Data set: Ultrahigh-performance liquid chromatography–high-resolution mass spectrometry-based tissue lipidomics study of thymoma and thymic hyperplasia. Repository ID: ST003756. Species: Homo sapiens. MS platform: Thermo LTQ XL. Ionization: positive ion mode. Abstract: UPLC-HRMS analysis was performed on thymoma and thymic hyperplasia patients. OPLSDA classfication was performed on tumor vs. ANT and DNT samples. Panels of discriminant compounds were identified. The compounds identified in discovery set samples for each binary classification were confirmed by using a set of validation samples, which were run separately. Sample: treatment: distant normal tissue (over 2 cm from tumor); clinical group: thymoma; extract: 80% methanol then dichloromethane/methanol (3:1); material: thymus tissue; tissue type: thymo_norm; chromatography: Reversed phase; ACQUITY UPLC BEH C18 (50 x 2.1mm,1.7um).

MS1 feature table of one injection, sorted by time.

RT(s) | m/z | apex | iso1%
731 | 690.600 | 1.3e4 | 41
731 | 158.117 | 5.3e3 | -
733 | 662.569 | 1.5e4 | -
734 | 730.572 | 4.1e3 | -
736 | 663.572 | 6.7e3 | -
737 | 117.138 | 7.1e4 | -
737 | 123.055 | 6.0e4 | -
737 | 594.579 | 9.3e3 | 43
738 | 198.707 | 4.2e3 | -
739 | 196.823 | 6.3e3 | -
742 | 196.825 | 6.3e3 | -
743 | 646.611 | 2.2e4 | 38
743 | 218.211 | 4.0e3 | -
745 | 610.611 | 3.9e3 | -
748 | 182.985 | 3.8e3 | -
749 | 116.143 | 4.8e4 | -
749 | 111.091 | 1.7e4 | -
751 | 117.138 | 7.5e4 | -
751 | 114.054 | 4.0e3 | -
752 | 621.598 | 1.1e4 | 27
752 | 113.070 | 8.5e3 | -
752 | 111.055 | 4.8e3 | -
752 | 720.551 | 4.7e3 | 49
753 | 146.173 | 5.3e3 | -
755 | 172.133 | 9.7e3 | -
757 | 274.274 | 3.4e4 | -
758 | 620.595 | 3.3e4 | -
758 | 158.081 | 5.9e3 | -
760 | 100.111 | 2.7e4 | -
760 | 100.075 | 8.3e3 | -
760 | 102.125 | 4.5e3 | -
761 | 565.564 | 5.7e3 | -
762 | 610.621 | 9.3e3 | -
762 | 114.091 | 7.3e3 | -
762 | 654.601 | 3.6e3 | 39
763 | 791.624 | 4.1e3 | -
763 | 198.710 | 3.8e3 | -
764 | 772.582 | 9.9e3 | 47
764 | 150.112 | 8.3e3 | -
765 | 777.616 | 3.6e3 | -
